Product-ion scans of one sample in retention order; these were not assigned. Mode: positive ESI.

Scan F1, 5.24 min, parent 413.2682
[103.052] 29
[119.086] 100
[204.061] 31
[216.973] 29
[274.900] 77
[292.928] 31
[303.853] 33
[310.921] 40
[316.859] 48
[332.866] 48
[334.863] 48
[339.388] 33
[350.879] 53
[352.875] 51
[360.885] 32
[370.889] 37
[371.885] 42
[373.095] 31

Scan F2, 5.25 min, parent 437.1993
[120.064] 21
[120.082] 18
[179.074] 19
[185.135] 26
[240.911] 20
[259.949] 18
[303.122] 24
[311.838] 21
[314.882] 39
[318.839] 19
[324.146] 28
[341.871] 19
[342.375] 20
[366.871] 25
[369.257] 22
[378.369] 22
[398.866] 22
[437.199] 100

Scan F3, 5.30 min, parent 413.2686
[98.982] 25
[259.929] 29
[260.915] 27
[287.348] 24
[292.912] 40
[307.883] 29
[310.948] 29
[314.822] 25
[314.855] 32
[316.852] 43
[329.890] 25
[334.863] 39
[336.899] 25
[337.873] 31
[337.905] 27
[368.889] 36
[370.886] 100
[372.886] 26

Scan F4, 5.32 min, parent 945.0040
[132.115] 40
[216.100] 36
[279.172] 51
[409.272] 47
[420.733] 45
[470.269] 35
[653.368] 33
[706.313] 37
[709.691] 42
[747.398] 34
[784.776] 31
[801.005] 49
[804.654] 29
[820.687] 27
[847.945] 39
[851.687] 30
[867.506] 37
[945.006] 100

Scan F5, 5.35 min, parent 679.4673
[243.130] 38
[353.130] 51
[376.104] 39
[406.655] 36
[444.940] 44
[447.728] 43
[448.179] 35
[497.301] 47
[504.812] 36
[544.798] 35
[545.728] 61
[547.729] 33
[592.764] 44
[599.831] 41
[612.841] 34
[644.728] 39
[666.219] 45
[679.464] 100

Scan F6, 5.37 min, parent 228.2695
[98.960] 45
[120.952] 47
[132.933] 32
[136.919] 50
[140.958] 52
[152.949] 40
[153.027] 43
[157.019] 48
[165.926] 51
[174.964] 32
[176.981] 33
[179.052] 36
[194.914] 45
[197.066] 33
[200.948] 100
[201.940] 44
[212.921] 75
[213.135] 33

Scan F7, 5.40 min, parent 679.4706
[135.004] 28
[277.121] 29
[352.906] 33
[355.243] 39
[384.198] 34
[401.219] 33
[410.880] 40
[437.201] 57
[446.802] 29
[505.058] 38
[518.810] 35
[526.316] 38
[536.759] 29
[542.223] 34
[559.308] 39
[561.720] 29
[568.766] 29
[679.471] 100

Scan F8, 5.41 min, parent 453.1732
[238.907] 60
[260.925] 100
[306.895] 50
[309.877] 46
[320.344] 55
[323.859] 50
[333.865] 58
[341.235] 60
[357.903] 46
[359.264] 48
[365.409] 62
[367.851] 49
[384.366] 53
[403.866] 46
[407.848] 47
[419.774] 45
[434.843] 52
[434.893] 56

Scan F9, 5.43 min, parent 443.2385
[129.104] 5
[206.928] 5
[235.056] 5
[270.927] 5
[310.880] 5
[318.857] 6
[319.373] 5
[320.387] 5
[339.846] 6
[348.330] 6
[355.111] 5
[362.865] 4
[365.854] 4
[382.849] 5
[392.899] 4
[400.184] 5
[403.151] 6
[443.237] 100

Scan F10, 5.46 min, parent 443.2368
[148.980] 9
[150.022] 9
[270.927] 12
[278.859] 10
[279.957] 9
[288.087] 12
[289.074] 11
[290.894] 10
[338.867] 9
[352.876] 9
[359.381] 10
[360.880] 9
[399.170] 9
[412.845] 10
[414.255] 10
[414.843] 9
[432.750] 10
[443.238] 100

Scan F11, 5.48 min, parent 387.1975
[147.118] 13
[175.018] 100
[176.020] 5
[181.030] 5
[193.027] 4
[199.046] 7
[227.049] 9
[231.081] 13
[232.089] 5
[245.058] 4
[275.071] 21
[283.109] 4
[331.134] 22
[332.140] 6
[334.869] 4
[354.879] 5
[367.390] 4
[368.894] 4

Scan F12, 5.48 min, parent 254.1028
[105.072] 50
[112.993] 32
[118.921] 57
[136.934] 56
[147.118] 70
[148.117] 45
[170.965] 30
[185.902] 31
[186.910] 46
[190.062] 52
[202.903] 33
[206.974] 39
[212.964] 73
[221.935] 33
[230.974] 63
[231.936] 31
[236.983] 100
[248.988] 36

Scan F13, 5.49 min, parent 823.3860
[158.963] 6
[173.097] 7
[257.727] 7
[323.129] 7
[342.191] 7
[387.200] 6
[409.171] 13
[437.198] 100
[437.961] 6
[438.202] 27
[439.207] 9
[455.225] 6
[515.890] 7
[615.214] 7
[618.723] 6
[677.429] 6
[722.623] 6
[765.004] 8

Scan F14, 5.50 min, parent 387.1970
[98.986] 5
[101.058] 8
[107.089] 5
[175.017] 100
[176.019] 17
[185.127] 5
[188.918] 6
[193.033] 6
[227.056] 12
[231.082] 7
[246.878] 6
[275.076] 12
[282.889] 6
[331.134] 30
[332.141] 14
[333.136] 8
[339.388] 6
[351.886] 6

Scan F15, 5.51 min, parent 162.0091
[88.953] 47
[97.992] 42
[104.013] 58
[105.068] 42
[106.959] 61
[107.075] 37
[116.934] 100
[118.075] 37
[122.021] 48
[124.974] 45
[127.942] 42
[130.947] 47
[133.981] 61
[134.102] 50
[135.101] 54
[142.983] 56
[145.957] 68
[149.119] 45

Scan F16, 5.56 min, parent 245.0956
[98.977] 47
[105.029] 18
[107.087] 84
[110.976] 29
[119.087] 30
[123.040] 13
[124.994] 25
[134.030] 14
[135.081] 100
[138.032] 12
[140.986] 20
[146.997] 15
[156.045] 18
[162.059] 12
[169.055] 16
[181.074] 13
[203.034] 12
[233.054] 12

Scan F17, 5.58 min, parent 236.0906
[98.978] 61
[107.086] 61
[110.979] 64
[111.984] 57
[112.993] 60
[123.042] 64
[135.082] 85
[136.086] 96
[137.001] 57
[156.006] 56
[160.921] 54
[161.953] 71
[167.918] 55
[171.001] 58
[188.984] 57
[200.948] 100
[210.954] 65
[211.974] 55

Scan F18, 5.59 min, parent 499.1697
[124.990] 31
[143.002] 38
[185.013] 39
[186.027] 25
[203.024] 30
[212.244] 20
[249.084] 27
[251.067] 21
[259.067] 18
[269.071] 23
[277.076] 29
[319.085] 21
[365.098] 38
[437.197] 100
[438.204] 46
[453.158] 18
[471.176] 33
[499.166] 26

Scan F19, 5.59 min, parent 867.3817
[300.114] 3
[355.126] 3
[363.016] 3
[437.194] 3
[438.203] 2
[453.172] 100
[453.978] 2
[454.092] 2
[454.177] 21
[455.173] 11
[456.178] 9
[468.161] 2
[474.807] 2
[535.603] 3
[566.386] 2
[728.713] 2
[753.046] 2
[829.989] 3

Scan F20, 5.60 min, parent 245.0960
[98.976] 27
[107.090] 59
[110.975] 33
[115.033] 28
[135.080] 100
[141.038] 33
[142.038] 31
[160.997] 28
[162.957] 32
[169.055] 59
[172.133] 28
[181.071] 33
[182.101] 29
[183.130] 28
[214.149] 39
[222.932] 28
[229.936] 28
[230.940] 31

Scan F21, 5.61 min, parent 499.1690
[98.974] 52
[110.979] 40
[181.988] 21
[203.031] 27
[251.058] 36
[259.063] 33
[277.085] 40
[293.076] 24
[295.089] 30
[363.315] 23
[366.088] 30
[392.891] 21
[397.389] 30
[404.887] 23
[410.823] 33
[412.362] 24
[437.196] 100
[438.199] 38

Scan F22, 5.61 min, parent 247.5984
[98.977] 29
[107.085] 100
[123.040] 24
[124.990] 24
[128.986] 30
[131.026] 26
[132.031] 25
[132.047] 29
[135.081] 75
[147.041] 46
[156.046] 24
[158.998] 30
[175.027] 28
[181.074] 24
[183.905] 27
[185.018] 42
[203.927] 25
[221.929] 25

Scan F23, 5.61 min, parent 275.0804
[107.088] 30
[110.977] 31
[134.942] 42
[135.081] 100
[147.000] 25
[152.956] 25
[153.977] 24
[158.998] 43
[166.981] 26
[180.956] 33
[189.156] 29
[195.012] 23
[198.963] 24
[223.011] 30
[232.934] 50
[240.937] 23
[242.954] 30
[256.887] 24

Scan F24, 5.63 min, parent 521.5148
[297.929] 37
[344.899] 42
[346.927] 37
[356.850] 37
[404.486] 40
[413.992] 37
[424.116] 37
[427.842] 41
[430.823] 38
[437.201] 71
[451.492] 48
[463.783] 39
[464.962] 43
[480.514] 49
[497.505] 38
[498.485] 100
[498.594] 44
[518.792] 38

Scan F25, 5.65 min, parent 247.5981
[107.087] 80
[113.014] 29
[123.115] 28
[132.049] 29
[135.082] 100
[136.085] 41
[138.046] 34
[140.033] 28
[140.989] 30
[160.049] 28
[161.015] 27
[165.930] 27
[178.060] 28
[188.915] 29
[209.961] 33
[211.054] 28
[232.967] 28
[240.948] 31

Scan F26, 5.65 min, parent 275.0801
[134.028] 32
[135.081] 100
[154.998] 32
[170.972] 28
[178.058] 28
[185.127] 38
[186.926] 29
[187.147] 29
[194.937] 29
[195.925] 31
[198.957] 29
[216.932] 31
[230.933] 93
[230.961] 29
[231.942] 27
[243.947] 32
[253.086] 29
[271.911] 30

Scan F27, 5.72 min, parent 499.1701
[86.910] 54
[155.013] 75
[173.016] 94
[200.948] 53
[203.017] 71
[231.019] 79
[251.062] 82
[291.931] 63
[293.073] 100
[329.882] 59
[337.101] 53
[339.095] 55
[342.850] 58
[421.092] 72
[421.930] 54
[437.208] 58
[453.155] 77
[471.168] 99

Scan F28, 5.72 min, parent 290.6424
[135.081] 46
[143.036] 29
[147.043] 28
[149.012] 28
[169.054] 100
[181.030] 27
[185.012] 26
[185.070] 26
[192.914] 26
[194.937] 28
[225.056] 27
[230.955] 29
[239.945] 26
[242.898] 26
[246.915] 27
[264.917] 28
[265.105] 26
[271.094] 25

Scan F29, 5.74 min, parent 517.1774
[119.085] 18
[146.983] 81
[147.986] 32
[184.076] 64
[305.997] 17
[311.259] 68
[312.269] 17
[316.279] 21
[322.896] 17
[323.369] 20
[361.803] 20
[382.088] 38
[398.255] 15
[437.196] 16
[457.228] 42
[458.237] 17
[463.817] 16
[517.176] 100

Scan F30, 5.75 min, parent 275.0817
[95.009] 28
[99.985] 45
[107.086] 82
[108.024] 29
[123.044] 34
[135.080] 86
[136.084] 72
[150.043] 27
[152.951] 31
[158.930] 65
[162.941] 47
[169.054] 100
[178.060] 47
[192.919] 33
[194.935] 42
[195.902] 32
[204.115] 28
[237.052] 28

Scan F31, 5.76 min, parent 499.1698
[140.986] 45
[203.022] 55
[229.052] 47
[231.022] 65
[233.052] 87
[259.058] 55
[269.068] 69
[275.060] 45
[277.079] 45
[293.070] 100
[337.100] 90
[355.105] 50
[365.092] 75
[383.106] 47
[437.200] 75
[453.162] 77
[471.175] 61
[499.167] 47

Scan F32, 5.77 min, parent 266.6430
[105.068] 16
[107.086] 36
[110.975] 21
[124.991] 22
[128.986] 35
[135.082] 100
[136.086] 37
[140.987] 17
[141.037] 17
[143.005] 26
[146.995] 20
[155.002] 32
[169.053] 62
[173.012] 17
[185.012] 27
[203.024] 16
[209.049] 19
[251.068] 21

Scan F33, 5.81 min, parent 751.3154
[119.088] 8
[135.078] 9
[135.157] 12
[166.896] 8
[257.235] 9
[319.085] 9
[337.067] 9
[337.109] 100
[337.173] 10
[338.111] 43
[437.201] 54
[438.200] 29
[439.212] 9
[519.186] 9
[564.833] 9
[598.773] 8
[645.340] 11
[747.623] 8

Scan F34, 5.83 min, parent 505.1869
[146.983] 21
[195.170] 21
[213.094] 21
[238.123] 21
[288.084] 24
[302.910] 26
[322.185] 21
[324.156] 23
[329.882] 25
[352.869] 23
[370.877] 22
[379.341] 28
[397.357] 24
[437.199] 100
[437.366] 25
[438.203] 25
[440.852] 22
[447.837] 22

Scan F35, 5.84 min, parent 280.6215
[121.030] 64
[135.084] 77
[138.034] 56
[154.944] 55
[158.049] 100
[175.934] 65
[189.041] 52
[195.966] 52
[198.939] 53
[205.936] 66
[213.984] 57
[216.967] 59
[221.155] 56
[231.085] 56
[232.925] 50
[240.105] 53
[269.926] 50
[278.932] 55

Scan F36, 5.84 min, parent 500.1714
[122.097] 34
[159.008] 37
[185.014] 34
[191.026] 36
[209.948] 36
[218.056] 35
[231.023] 45
[233.046] 57
[235.066] 70
[251.070] 64
[337.095] 35
[356.083] 39
[356.842] 34
[365.085] 57
[414.348] 34
[442.308] 35
[453.162] 100
[471.162] 43

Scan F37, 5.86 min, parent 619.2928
[133.099] 43
[155.011] 45
[175.125] 25
[199.152] 25
[201.169] 25
[243.028] 25
[265.016] 32
[269.231] 27
[283.022] 67
[285.025] 26
[314.071] 24
[337.277] 32
[341.080] 30
[361.278] 100
[437.203] 30
[439.232] 25
[457.222] 27
[538.933] 26

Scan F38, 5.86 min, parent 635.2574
[155.006] 17
[286.215] 15
[287.247] 16
[326.058] 16
[350.141] 17
[361.277] 15
[364.979] 15
[375.197] 17
[377.089] 17
[437.205] 15
[455.200] 48
[472.377] 18
[473.201] 100
[474.200] 34
[486.312] 17
[486.808] 15
[510.768] 17
[559.718] 16

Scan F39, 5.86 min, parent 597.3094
[104.061] 30
[121.105] 31
[149.136] 30
[195.184] 36
[287.102] 37
[335.083] 36
[336.082] 28
[337.277] 100
[392.461] 33
[394.040] 36
[437.177] 32
[439.199] 30
[442.504] 30
[485.048] 28
[519.467] 29
[529.357] 29
[544.529] 29
[551.480] 28

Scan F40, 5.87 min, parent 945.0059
[119.094] 29
[175.027] 27
[357.870] 27
[437.197] 22
[480.858] 24
[486.233] 25
[727.848] 23
[751.076] 23
[795.612] 30
[804.896] 23
[825.157] 23
[826.701] 28
[831.331] 23
[840.053] 24
[876.474] 22
[900.761] 24
[943.498] 24
[945.001] 100

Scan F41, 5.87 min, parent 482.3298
[125.006] 18
[184.077] 100
[185.075] 19
[189.164] 16
[194.004] 19
[298.922] 17
[321.104] 17
[348.174] 23
[355.134] 28
[362.796] 24
[377.827] 17
[391.102] 19
[398.854] 20
[419.864] 17
[424.292] 17
[424.841] 20
[435.869] 17
[440.844] 17

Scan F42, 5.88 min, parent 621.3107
[99.045] 27
[103.042] 22
[105.070] 40
[135.116] 22
[147.118] 37
[155.008] 41
[259.243] 34
[262.045] 28
[287.237] 30
[335.077] 32
[350.931] 25
[361.277] 100
[362.284] 33
[492.524] 22
[505.787] 21
[540.006] 26
[555.010] 21
[619.303] 37

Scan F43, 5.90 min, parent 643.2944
[162.075] 18
[220.068] 22
[265.010] 46
[283.021] 100
[292.077] 23
[300.111] 22
[386.194] 21
[399.133] 24
[416.088] 24
[453.812] 21
[464.235] 18
[467.950] 19
[481.240] 32
[497.239] 22
[544.185] 22
[559.186] 19
[627.292] 20
[643.293] 57

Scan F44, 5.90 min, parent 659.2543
[169.065] 21
[184.070] 20
[389.086] 25
[413.271] 21
[437.199] 25
[445.919] 22
[454.792] 19
[460.139] 21
[466.843] 26
[476.834] 19
[479.194] 100
[480.186] 26
[488.368] 24
[497.208] 57
[499.199] 47
[526.161] 26
[526.248] 21
[622.198] 22

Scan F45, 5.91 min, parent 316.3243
[135.083] 100
[154.939] 48
[158.925] 43
[212.917] 45
[216.894] 46
[221.084] 39
[228.051] 39
[228.981] 42
[230.942] 47
[233.904] 46
[234.857] 45
[248.946] 62
[250.941] 59
[255.925] 40
[261.102] 43
[262.922] 42
[267.925] 53
[316.321] 39

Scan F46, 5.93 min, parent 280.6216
[97.102] 19
[112.992] 27
[125.003] 34
[136.931] 55
[154.943] 63
[161.070] 18
[166.066] 17
[167.040] 17
[184.075] 100
[185.073] 25
[209.026] 17
[221.926] 17
[222.026] 17
[233.934] 17
[235.899] 18
[236.948] 18
[240.102] 26
[241.101] 17

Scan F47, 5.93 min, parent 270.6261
[98.977] 41
[105.076] 34
[107.087] 26
[108.090] 30
[128.991] 29
[135.082] 100
[136.085] 42
[143.007] 26
[144.008] 25
[159.057] 38
[169.056] 26
[177.164] 25
[178.057] 28
[179.098] 26
[181.077] 39
[188.924] 51
[240.101] 43
[249.933] 26

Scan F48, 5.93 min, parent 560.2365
[104.109] 31
[231.021] 35
[248.005] 36
[348.917] 33
[350.249] 32
[359.256] 31
[373.984] 34
[391.236] 31
[406.884] 34
[424.755] 32
[443.187] 30
[451.488] 37
[455.193] 47
[467.791] 30
[472.200] 37
[473.209] 100
[481.557] 32
[495.160] 30

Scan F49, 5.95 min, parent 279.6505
[104.108] 26
[112.993] 39
[125.001] 52
[136.932] 46
[139.033] 13
[154.941] 13
[158.038] 19
[162.948] 12
[166.065] 20
[180.957] 19
[181.026] 30
[184.074] 100
[185.082] 15
[198.970] 21
[210.087] 19
[224.108] 12
[240.102] 65
[250.114] 16

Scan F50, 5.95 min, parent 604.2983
[105.111] 53
[176.116] 52
[203.005] 57
[228.009] 50
[332.109] 52
[338.212] 99
[355.119] 62
[437.189] 72
[443.185] 52
[444.185] 58
[455.191] 66
[473.204] 100
[502.264] 77
[503.273] 72
[503.516] 59
[520.202] 51
[558.290] 88
[559.295] 74

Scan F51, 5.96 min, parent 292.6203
[98.978] 26
[104.109] 53
[113.966] 25
[125.004] 28
[166.064] 40
[178.063] 28
[180.059] 37
[181.024] 33
[184.075] 65
[198.964] 41
[233.898] 32
[240.101] 100
[247.942] 27
[253.101] 28
[255.123] 27
[268.101] 28
[269.916] 26
[280.277] 28

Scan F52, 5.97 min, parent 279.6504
[97.990] 12
[104.108] 26
[112.994] 32
[113.968] 14
[125.001] 18
[126.009] 14
[136.935] 23
[180.960] 32
[181.035] 24
[184.075] 100
[192.959] 19
[198.971] 14
[199.917] 24
[202.905] 13
[210.970] 15
[240.100] 46
[241.105] 19
[250.109] 15

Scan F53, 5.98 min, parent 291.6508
[104.109] 43
[162.950] 39
[166.065] 31
[179.068] 24
[180.962] 66
[181.026] 33
[184.076] 100
[203.030] 23
[210.092] 31
[216.990] 25
[220.898] 26
[231.936] 24
[236.988] 27
[240.104] 40
[260.051] 29
[263.103] 27
[269.928] 46
[278.935] 24

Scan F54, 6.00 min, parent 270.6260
[135.080] 43
[136.084] 46
[136.936] 100
[142.040] 48
[147.043] 43
[151.003] 49
[154.949] 41
[156.043] 41
[164.062] 49
[191.945] 49
[198.978] 47
[210.970] 47
[218.959] 50
[222.942] 47
[230.939] 41
[232.919] 41
[252.922] 50
[260.923] 44

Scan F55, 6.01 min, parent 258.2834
[98.978] 56
[107.083] 55
[124.990] 68
[158.928] 49
[175.065] 52
[182.937] 48
[194.912] 84
[195.070] 51
[198.917] 49
[200.929] 95
[200.951] 52
[216.927] 74
[218.935] 100
[232.931] 52
[234.943] 80
[236.949] 72
[254.951] 63
[256.302] 88

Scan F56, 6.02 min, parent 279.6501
[104.107] 50
[107.086] 10
[109.104] 12
[112.991] 36
[125.000] 23
[136.930] 12
[158.042] 12
[162.948] 16
[166.063] 9
[167.043] 9
[180.960] 12
[181.032] 10
[184.076] 100
[192.960] 20
[198.970] 14
[210.970] 12
[228.978] 10
[240.104] 22

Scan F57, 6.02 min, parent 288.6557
[98.983] 56
[112.991] 45
[119.092] 42
[128.986] 44
[156.962] 48
[160.039] 46
[162.947] 45
[167.056] 43
[178.055] 49
[184.076] 100
[194.035] 47
[213.958] 52
[219.089] 50
[230.054] 48
[237.994] 83
[261.919] 54
[262.935] 47
[264.937] 45

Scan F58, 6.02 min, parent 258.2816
[123.037] 27
[140.920] 21
[142.952] 23
[172.953] 27
[178.935] 23
[188.047] 21
[197.913] 22
[198.921] 31
[200.930] 95
[201.960] 27
[210.961] 22
[216.930] 46
[218.937] 42
[234.944] 26
[236.948] 100
[238.947] 25
[248.949] 29
[254.963] 33

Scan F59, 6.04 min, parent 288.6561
[112.993] 36
[125.000] 23
[135.085] 20
[147.038] 17
[150.048] 29
[162.950] 26
[163.024] 16
[177.027] 25
[180.959] 34
[184.077] 100
[218.932] 18
[228.980] 17
[233.089] 57
[256.009] 24
[258.039] 19
[260.928] 17
[271.137] 17
[282.947] 17

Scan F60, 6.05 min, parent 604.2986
[104.108] 89
[105.111] 42
[139.084] 34
[184.073] 35
[289.257] 40
[337.218] 31
[363.274] 29
[382.277] 34
[423.055] 29
[443.183] 39
[455.710] 32
[468.708] 31
[499.211] 41
[502.269] 56
[503.265] 37
[558.288] 100
[560.297] 39
[604.307] 42

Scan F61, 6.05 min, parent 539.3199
[104.107] 52
[184.077] 20
[362.174] 10
[371.682] 9
[376.864] 9
[395.485] 9
[442.491] 14
[451.501] 14
[480.467] 10
[483.253] 100
[484.263] 16
[489.503] 9
[492.248] 11
[498.501] 20
[498.998] 10
[502.324] 9
[507.507] 20
[519.000] 8

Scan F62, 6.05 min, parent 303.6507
[91.054] 29
[112.990] 26
[125.007] 29
[139.004] 22
[162.942] 26
[184.072] 31
[192.962] 36
[212.240] 100
[213.247] 24
[233.113] 21
[236.945] 20
[240.099] 32
[257.931] 21
[261.929] 20
[262.925] 31
[264.904] 24
[268.127] 21
[277.926] 21

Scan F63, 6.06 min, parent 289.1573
[104.107] 29
[107.015] 29
[118.921] 65
[125.004] 29
[136.932] 100
[138.943] 29
[154.947] 30
[166.067] 54
[170.965] 30
[176.148] 28
[180.957] 78
[181.157] 30
[184.074] 89
[184.908] 31
[200.931] 38
[203.933] 43
[206.905] 29
[216.976] 29

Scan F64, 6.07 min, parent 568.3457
[104.108] 51
[146.982] 10
[184.075] 100
[185.087] 12
[305.204] 11
[369.284] 10
[376.042] 13
[393.100] 10
[395.808] 10
[402.859] 11
[436.430] 12
[438.886] 10
[478.836] 16
[507.252] 60
[508.259] 27
[509.274] 18
[550.333] 12
[568.352] 15

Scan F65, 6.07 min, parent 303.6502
[112.098] 29
[136.933] 22
[143.078] 21
[145.058] 22
[184.074] 47
[192.959] 31
[193.152] 20
[199.057] 22
[212.239] 100
[213.241] 33
[236.930] 24
[242.870] 21
[260.922] 24
[261.910] 39
[262.937] 24
[276.922] 22
[279.927] 22
[282.982] 24

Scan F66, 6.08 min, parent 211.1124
[97.957] 49
[115.972] 48
[116.932] 56
[120.956] 48
[124.974] 56
[133.979] 100
[136.943] 56
[140.963] 48
[142.986] 55
[150.959] 44
[158.972] 90
[159.971] 59
[170.967] 95
[173.218] 47
[176.980] 60
[186.932] 52
[195.106] 47
[201.943] 47

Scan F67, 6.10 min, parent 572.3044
[95.088] 12
[104.114] 14
[124.999] 12
[136.926] 12
[146.980] 12
[184.076] 100
[186.079] 12
[205.160] 14
[339.219] 12
[387.300] 27
[394.961] 14
[396.870] 15
[401.299] 14
[432.868] 12
[476.820] 12
[478.531] 13
[483.252] 33
[516.333] 13

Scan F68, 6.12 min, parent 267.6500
[98.983] 33
[112.992] 53
[125.002] 38
[136.931] 35
[139.030] 25
[156.955] 25
[166.923] 21
[171.966] 22
[180.962] 32
[184.074] 100
[185.072] 33
[186.908] 26
[195.919] 23
[200.960] 21
[228.980] 33
[239.935] 21
[240.099] 35
[245.086] 21

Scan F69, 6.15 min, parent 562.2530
[105.111] 13
[196.957] 13
[198.000] 13
[266.073] 15
[312.964] 12
[330.389] 12
[339.229] 14
[352.947] 13
[358.367] 15
[389.211] 12
[419.195] 12
[457.209] 21
[458.228] 15
[475.217] 100
[476.217] 26
[493.218] 14
[499.195] 11
[502.295] 11

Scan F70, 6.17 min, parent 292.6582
[91.055] 32
[98.988] 39
[104.106] 36
[125.001] 59
[134.942] 37
[154.943] 59
[174.938] 39
[179.108] 38
[184.075] 100
[235.923] 43
[240.100] 34
[242.904] 43
[243.907] 49
[245.950] 42
[260.909] 36
[261.913] 38
[267.902] 38
[268.933] 48

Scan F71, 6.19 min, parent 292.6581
[135.083] 58
[136.933] 63
[141.039] 60
[151.968] 54
[184.080] 100
[211.939] 58
[212.925] 71
[212.952] 54
[214.914] 83
[216.970] 56
[229.997] 54
[230.933] 62
[240.028] 64
[241.108] 72
[250.943] 66
[262.090] 62
[264.940] 56
[269.949] 56

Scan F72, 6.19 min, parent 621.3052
[147.118] 48
[155.016] 45
[181.055] 39
[185.997] 41
[220.937] 41
[228.090] 47
[283.020] 85
[309.047] 41
[354.650] 50
[441.247] 93
[442.255] 46
[459.324] 46
[459.708] 45
[476.218] 52
[540.006] 67
[543.990] 44
[581.643] 45
[621.297] 100

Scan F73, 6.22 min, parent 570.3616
[104.108] 55
[146.983] 39
[178.972] 21
[184.072] 28
[224.853] 21
[234.997] 46
[253.102] 23
[357.151] 22
[383.048] 21
[459.247] 21
[463.221] 69
[464.236] 24
[481.239] 67
[482.256] 33
[496.343] 24
[509.270] 100
[510.271] 28
[565.974] 23

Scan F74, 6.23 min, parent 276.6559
[104.108] 100
[112.991] 46
[139.034] 26
[149.038] 27
[152.954] 24
[162.950] 27
[167.068] 28
[168.970] 24
[171.074] 27
[174.988] 26
[184.075] 44
[192.956] 27
[239.011] 28
[241.962] 28
[247.119] 23
[248.943] 28
[248.974] 25
[259.118] 26

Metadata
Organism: Homo sapiens
Acquired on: maXis
Preparation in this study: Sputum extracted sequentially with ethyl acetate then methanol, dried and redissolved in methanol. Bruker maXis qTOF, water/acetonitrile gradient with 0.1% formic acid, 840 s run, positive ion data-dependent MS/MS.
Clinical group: cystic fibrosis
Material: sputum
Method: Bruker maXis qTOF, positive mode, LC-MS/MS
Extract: ethyl acetate then methanol
Project: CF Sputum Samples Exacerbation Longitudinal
